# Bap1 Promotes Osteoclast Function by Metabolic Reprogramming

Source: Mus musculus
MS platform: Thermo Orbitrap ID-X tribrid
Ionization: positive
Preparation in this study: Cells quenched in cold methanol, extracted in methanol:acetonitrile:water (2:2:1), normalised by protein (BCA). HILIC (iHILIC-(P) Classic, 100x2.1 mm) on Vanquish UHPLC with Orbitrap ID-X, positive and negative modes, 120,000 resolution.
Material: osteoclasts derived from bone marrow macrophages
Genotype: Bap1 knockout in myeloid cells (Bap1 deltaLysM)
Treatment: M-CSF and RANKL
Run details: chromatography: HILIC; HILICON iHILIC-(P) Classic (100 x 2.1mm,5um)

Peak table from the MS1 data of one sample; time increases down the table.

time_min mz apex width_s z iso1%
8.73 215.128 3.2e3 13 - -
8.76 265.112 6.5e4 15 1 14
8.76 172.144 3.8e4 13 - -
8.76 193.998 3.5e4 103 - -
8.76 155.118 2.2e4 13 - -
8.76 134.118 1.5e4 32 - -
8.76 144.048 1.5e4 13 - -
8.76 258.663 1.0e4 9 - -
8.76 476.278 5.6e3 21 - -
8.76 257.149 5.0e3 27 - -
8.76 116.037 4.2e3 61 - -
8.76 140.071 4.2e3 23 - -
8.80 146.980 1.6e5 10 - -
8.80 122.071 4.3e4 25 - -
8.80 550.881 4.3e4 107 - -
8.80 116.107 1.5e4 63 - -
8.80 411.918 8.0e3 88 - -
8.80 139.075 5.2e3 75 - -
8.80 181.097 4.5e3 25 - -
8.80 155.082 4.4e3 30 - -
8.80 324.202 3.0e3 27 - -
8.83 206.152 5.8e4 11 2 26
8.83 132.077 2.6e4 25 - -
8.83 163.098 8.0e3 114 - -
8.83 182.154 6.1e3 88 - -
8.83 173.128 5.7e3 73 - -
8.83 146.027 3.2e3 19 - -
8.83 158.081 3.2e3 25 - -
8.86 124.087 7.1e4 19 - -
8.86 279.198 9.5e3 23 - -
8.86 300.278 7.6e3 61 - -
8.86 212.188 6.6e3 34 - -
8.86 154.061 6.5e3 44 - -
8.86 227.128 4.8e3 42 - -
8.86 161.082 4.8e3 73 - -
8.86 179.093 4.2e3 21 - -
8.86 297.242 3.9e3 40 - -
8.86 147.055 3.9e3 21 - -
8.86 161.107 3.8e3 63 - -
8.86 107.086 3.0e3 15 - -
8.89 444.380 7.5e3 73 - -
8.89 143.118 5.0e3 57 - -
8.89 147.092 4.0e3 42 - -
8.89 255.159 4.0e3 65 - -
8.89 104.072 2.6e3 15 - -
8.92 106.053 1.1e4 78 - -
8.92 643.591 7.7e3 8 - -
8.92 146.118 4.4e3 29 - -
8.92 137.046 3.8e3 23 - -
8.92 100.024 3.7e3 31 - -
8.95 115.087 1.4e5 11 - -
8.95 598.068 1.2e5 10 1 21
8.95 102.128 9.4e4 15 - -
8.95 405.009 5.0e4 10 - -
8.95 529.090 2.2e4 10 - -
8.95 581.042 1.9e4 10 - -
8.95 603.024 1.4e4 10 - -
8.95 757.005 1.3e4 10 - -
8.95 154.123 1.1e4 84 - -
8.95 674.723 8.2e3 40 - -
8.95 778.988 6.7e3 8 - -
8.95 122.099 4.9e3 21 - -
8.95 74.071 4.5e3 71 - -
8.95 76.039 4.4e3 42 - -
8.99 175.144 2.2e4 11 - -
8.99 100.112 7.1e3 34 - -
8.99 274.103 6.7e3 10 - -
8.99 142.086 4.2e3 17 - -
8.99 229.199 4.0e3 33 - -
8.99 193.122 3.8e3 19 - -
9.02 820.122 6.5e3 13 - -
9.02 168.077 6.3e3 69 - -
9.02 203.184 4.9e3 67 - -
9.02 588.838 3.5e3 13 - -
9.02 210.113 2.8e3 17 - -
9.05 117.102 4.0e4 17 - -
9.05 499.080 1.7e4 10 - -
9.05 141.113 1.5e4 8 - -
9.05 180.138 7.5e3 182 - -
9.05 772.772 5.5e3 80 - -
9.05 150.103 5.0e3 50 - -
9.08 76.076 6.8e4 12 - -
9.08 372.071 7.0e3 12 - -
9.08 193.108 4.8e3 17 - -
9.11 130.109 6.9e4 47 - -
9.11 171.113 6.8e4 10 - -
9.11 523.998 1.9e4 11 - -
9.11 614.773 8.5e3 17 - -
9.11 258.916 4.0e3 17 - -
9.11 168.102 3.0e3 48 - -
9.15 88.112 6.2e4 10 - -
9.15 111.080 6.5e3 15 - -
9.15 136.112 6.0e3 52 - -
9.15 138.055 5.2e3 61 - -
9.15 125.038 4.4e3 19 - -
9.15 618.774 4.1e3 17 - -
9.15 336.202 3.1e3 12 - -
9.15 85.040 2.6e3 15 - -
9.18 203.150 1.1e5 8 - -
9.18 114.066 6.6e4 12 1 5
9.18 321.913 1.4e4 27 - -
9.18 164.128 1.2e4 17 - -
9.18 139.098 4.8e3 46 - -
9.18 616.773 4.6e3 13 - -
9.18 313.176 4.1e3 31 - -
9.18 184.133 2.8e3 10 - -
9.18 267.159 2.7e3 23 - -
9.21 199.152 4.5e3 25 - -
9.21 344.228 4.0e3 38 - -
9.21 112.039 3.7e3 33 - -
9.21 291.272 3.7e3 44 - -
9.21 169.134 3.4e3 17 - -
9.21 117.076 2.9e3 40 - -
9.24 115.087 1.5e5 19 - -
9.24 133.063 1.1e4 65 - -
9.24 341.003 7.9e3 13 - -
9.24 97.991 6.3e3 33 - -
9.24 195.113 2.8e3 21 - -
9.24 254.175 2.7e3 11 - -
9.27 151.626 5.1e4 13 2 20
9.27 73.076 1.9e4 42 - -
9.27 132.077 1.8e4 8 - -
9.27 204.154 1.1e4 11 - -
9.27 199.181 5.8e3 73 - -
9.27 87.055 5.0e3 82 - -
9.27 253.964 4.9e3 80 - -
9.27 721.507 4.2e3 44 - -
9.27 173.082 4.1e3 44 - -
9.27 258.110 3.9e3 11 - -
9.27 124.040 3.2e3 21 - -
9.31 779.517 6.5e3 13 - -
9.31 141.102 5.9e3 52 - -
9.31 133.076 5.3e3 69 - -
9.31 770.809 5.1e3 42 - -
9.31 198.185 4.0e3 8 - -
9.34 171.113 7.7e4 23 - -
9.34 176.093 6.7e4 170 1 9
9.34 254.161 6.3e4 15 1 11
9.34 123.040 2.2e4 208 - -
9.34 189.135 1.3e4 17 - -
9.34 160.119 9.2e3 13 - -
9.34 234.206 6.4e3 36 - -
9.34 353.939 6.1e3 27 - -
9.34 178.975 5.7e3 95 - -
9.34 241.155 5.6e3 75 - -
9.34 168.066 5.2e3 78 - -
9.34 269.211 5.0e3 82 - -
9.34 199.108 4.6e3 36 - -
9.34 156.102 4.1e3 46 - -
9.34 219.994 4.0e3 42 - -
9.34 181.097 3.7e3 25 - -
9.34 127.062 3.1e3 17 - -
9.34 162.103 3.0e3 27 - -
9.34 134.097 2.7e3 21 - -
9.37 124.087 7.1e4 31 - -
9.37 88.112 7.0e4 46 - -
9.37 149.071 6.8e3 180 - -
9.37 442.870 6.4e3 44 - -
9.37 153.091 5.8e3 63 - -
9.37 434.855 3.8e3 40 - -
9.37 168.113 3.6e3 15 - -
9.37 277.199 3.4e3 21 - -
9.37 99.044 3.3e3 21 - -
9.37 536.885 2.9e3 25 - -
9.37 100.077 2.8e3 17 - -
9.37 278.211 2.8e3 17 - -
9.40 127.087 1.9e4 76 - -
9.40 354.939 6.4e3 25 - -
9.40 299.004 6.2e3 90 - -
9.40 126.103 5.9e3 67 - -
9.40 155.107 5.0e3 42 - -
9.40 128.107 4.8e3 48 - -
9.40 302.927 4.2e3 33 - -
9.40 204.138 4.1e3 23 - -
9.40 171.121 3.6e3 35 - -
9.40 209.154 3.2e3 54 - -
9.40 171.076 2.4e3 15 - -
9.43 104.071 3.6e4 78 - -
9.43 266.160 7.0e3 15 - -
9.43 131.082 6.3e3 48 - -
9.43 710.222 5.4e3 13 - -
9.43 164.107 5.1e3 71 - -
9.43 162.076 3.8e3 50 - -
9.43 150.066 3.7e3 21 - -
9.43 237.149 3.4e3 8 - -
9.43 140.107 3.3e3 33 - -
9.47 214.647 1.5e4 12 - -
9.47 173.478 1.5e4 10 - -
9.47 119.086 3.8e3 15 - -
9.47 87.044 3.4e3 19 - -
9.47 618.791 2.9e3 23 - -
9.47 220.118 2.5e3 25 - -
9.50 189.160 1.3e5 8 1 8
9.50 130.109 1.1e5 23 - -
9.50 369.250 2.2e4 12 - -
9.50 574.827 1.6e4 101 - -
9.50 188.070 6.1e3 84 - -
9.50 125.090 5.6e3 44 - -
9.50 324.909 4.1e3 29 - -
9.50 302.976 4.1e3 27 - -
9.50 320.894 3.6e3 25 - -
9.53 357.250 7.1e4 13 1 17
9.53 374.917 6.4e4 110 - -
9.53 142.061 3.0e4 300 - -
9.53 396.887 1.1e4 33 - -
9.53 185.129 6.8e3 17 - -
9.53 127.050 6.3e3 82 - -
9.53 200.128 5.0e3 69 - -
9.53 181.122 4.8e3 69 - -
9.53 392.915 4.6e3 31 - -
9.53 157.097 4.1e3 29 - -
9.53 182.092 3.5e3 13 - -
9.53 693.738 3.3e3 23 - -
9.53 279.960 3.3e3 36 - -
9.56 179.129 1.4e4 13 - -
9.56 418.869 4.7e3 27 - -
9.56 80.049 4.6e3 25 - -
9.56 298.187 4.6e3 8 - -
9.56 137.107 4.3e3 36 - -
9.56 220.133 4.2e3 19 - -
9.56 164.082 4.2e3 17 - -
9.56 478.848 3.6e3 21 - -
9.56 239.164 3.4e3 13 - -
9.56 210.112 2.9e3 21 - -
9.56 92.033 2.5e3 17 - -
9.59 236.909 6.1e3 67 - -
9.59 280.902 5.5e3 27 - -
9.59 658.827 5.2e3 54 - -
9.59 154.086 4.3e3 80 - -
9.59 195.092 3.8e3 21 - -
9.59 109.065 3.4e3 29 - -
9.63 198.953 7.5e4 129 - -
9.63 171.113 6.2e4 27 - -
9.63 572.863 2.2e4 69 - -
9.63 236.938 2.1e4 84 - -
9.63 112.087 1.6e4 95 - -
9.63 128.954 1.0e4 44 - -
9.63 145.097 8.1e3 74 - -
9.63 103.087 6.7e3 15 - -
9.63 84.056 5.8e3 71 - -
9.63 146.027 4.2e3 23 - -
9.63 155.093 4.1e3 29 - -
9.63 99.044 3.5e3 15 - -
9.63 311.185 2.8e3 15 - -
9.63 258.891 2.8e3 19 - -
9.63 146.118 2.7e3 15 - -
9.66 114.103 1.0e4 65 - -
9.66 440.863 8.7e3 29 - -
9.66 264.899 8.3e3 57 - -
9.66 280.945 4.9e3 35 - -
9.66 410.041 3.9e3 50 - -
9.66 613.159 3.5e3 17 - -
9.69 132.077 4.1e4 12 - -
9.69 161.096 4.7e3 25 - -
9.69 283.175 4.6e3 73 - -
9.69 180.102 4.1e3 23 - -
9.69 297.243 3.5e3 10 - -
9.72 115.086 9.2e3 10 - -
9.72 165.102 4.8e3 29 - -
9.72 146.165 4.8e3 44 - -
9.72 184.073 4.8e3 29 - -
9.72 193.133 4.4e3 86 - -
9.72 376.893 4.2e3 15 - -
9.75 146.980 1.5e5 28 - -
9.75 113.082 9.1e4 6 - -
9.75 88.087 5.4e4 8 - -
9.75 133.097 4.0e4 13 - -
9.75 186.124 5.0e3 73 - -
9.75 100.087 4.9e3 11 - -
9.75 142.097 4.4e3 52 - -
9.75 270.106 4.2e3 12 - -
9.79 131.106 1.1e5 6 - -
9.79 85.051 5.4e4 6 - -
9.79 401.879 4.9e3 8 - -
9.82 164.067 6.7e3 75 - -
9.85 255.098 3.6e4 13 - -
9.85 228.146 7.2e3 11 - -
9.88 130.104 9.9e4 17 - -
9.88 988.644 2.0e4 21 - -
9.88 114.079 1.2e4 19 - -
9.91 173.478 3.9e4 21 - -
9.91 130.101 3.5e4 17 - -
9.91 96.056 2.4e4 23 - -
9.91 130.119 2.0e4 19 - -
9.91 114.055 9.3e3 17 - -
9.91 382.902 7.7e3 25 - -
9.91 130.554 7.2e3 21 - -
9.94 130.117 3.4e4 13 - -
9.94 130.120 2.6e4 11 - -
9.94 130.098 2.3e4 11 - -
9.94 160.076 2.2e4 21 - -
9.94 144.102 1.3e4 13 - -
9.94 130.124 1.3e4 13 - -
9.94 130.154 1.3e4 15 - -
9.94 130.127 1.2e4 19 - -
9.94 130.131 8.6e3 23 - -
9.94 130.071 7.6e3 11 - -
9.94 69.045 7.6e3 21 - -
9.97 71.060 9.6e4 11 - -
9.97 173.479 4.0e4 24 - -
9.97 161.128 3.6e4 11 - -
9.97 604.384 3.4e4 6 - -
9.97 748.827 8.6e3 53 - -
9.97 133.063 8.5e3 32 - -
9.97 129.666 7.6e3 19 - -
10.01 68.024 1.3e4 19 - -
10.01 726.846 8.5e3 17 - -
10.04 130.112 1.6e5 13 - -
10.04 130.102 3.5e4 19 - -
10.04 130.116 2.8e4 17 - -
10.04 236.938 1.9e4 92 - -
10.04 133.097 6.2e3 19 - -
10.04 302.927 5.8e3 13 - -
10.07 246.181 6.8e4 11 - -
10.07 242.917 2.9e4 61 - -
10.07 116.090 1.3e4 69 - -
10.07 594.845 1.3e4 69 - -
10.07 704.863 9.7e3 17 - -
10.07 130.092 9.5e3 25 - -
10.07 199.180 5.5e3 23 - -
10.10 318.300 1.1e4 8 - -
10.10 136.087 8.5e3 21 - -
10.10 140.082 7.3e3 23 - -
10.10 125.090 5.4e3 30 - -
10.13 596.809 1.2e4 23 - -
10.13 150.091 6.1e3 100 - -
10.16 154.123 9.6e3 31 - -
10.16 411.918 8.5e3 11 - -
10.16 482.862 5.9e3 97 - -
10.16 142.097 4.8e3 29 - -
10.16 224.950 4.8e3 11 - -
10.19 141.114 1.3e4 6 - -
10.19 112.076 7.5e3 13 - -
10.19 126.091 6.2e3 19 - -
10.19 392.915 5.6e3 11 - -
10.19 177.975 3.7e3 15 - -
10.26 200.128 4.5e3 31 - -
10.29 433.897 5.9e4 11 - -
10.29 438.853 3.4e4 13 - -
10.29 673.796 1.0e4 11 - -
10.29 259.937 8.6e3 11 - -
10.29 279.915 6.2e3 8 - -
10.29 790.780 5.1e3 11 - -
10.29 124.040 4.5e3 27 - -
10.29 457.846 3.4e3 19 - -
10.29 338.342 2.6e3 21 - -
10.32 262.888 9.5e4 13 - -
10.32 325.161 5.0e4 13 1 13
10.32 284.870 2.7e4 13 - -
10.32 592.834 2.1e4 13 - -
10.32 614.816 2.1e4 13 - -
10.32 460.834 1.8e4 13 - -
10.32 514.858 1.7e4 10 - -
10.32 274.959 1.5e4 10 - -
10.32 636.798 1.2e4 11 - -
10.32 519.814 9.8e3 10 - -
10.32 695.778 9.1e3 10 - -
10.32 444.380 8.5e3 84 - -
10.32 473.265 7.5e3 73 - -
10.32 482.816 6.9e3 13 - -
10.32 480.809 6.6e3 13 - -
10.32 475.854 6.3e3 13 - -
10.32 278.862 6.1e3 10 - -
10.32 108.068 5.8e3 32 - -
10.32 111.080 5.8e3 48 - -
10.32 658.781 5.4e3 15 - -
10.32 609.861 5.3e3 10 - -
10.32 655.788 5.1e3 11 - -
10.32 680.480 4.1e3 13 - -
10.32 170.092 4.0e3 11 - -
10.32 722.510 2.9e3 17 - -
10.32 163.087 2.7e3 15 - -
10.35 151.096 8.6e3 11 - -
10.35 306.852 6.3e3 15 - -
10.35 335.910 3.3e3 8 - -
10.35 150.103 3.0e3 13 - -
10.35 208.108 2.7e3 13 - -
10.38 89.060 3.4e3 31 - -
10.38 179.093 3.4e3 13 - -
10.38 103.087 3.3e3 23 - -
10.38 168.066 2.8e3 29 - -
10.42 408.994 4.7e3 8 - -
10.45 130.086 9.4e4 8 1 6
10.45 345.059 1.5e4 13 - -
10.45 244.140 9.7e3 13 - -
10.45 203.184 5.4e3 99 - -
10.45 562.976 4.1e3 8 - -
10.45 239.164 3.8e3 31 - -
10.45 102.129 2.5e3 13 - -
10.45 160.097 2.2e3 23 - -
10.48 84.081 4.8e4 13 - -
10.48 91.029 4.2e4 33 - -
10.48 521.023 1.5e4 13 - -
10.48 499.041 1.2e4 12 - -
10.48 191.077 1.2e4 10 - -
10.48 367.041 1.0e4 13 - -
10.48 543.005 8.1e3 15 - -
10.48 185.092 6.2e3 42 - -
10.48 400.658 6.0e3 17 - -
10.48 389.022 5.4e3 12 - -
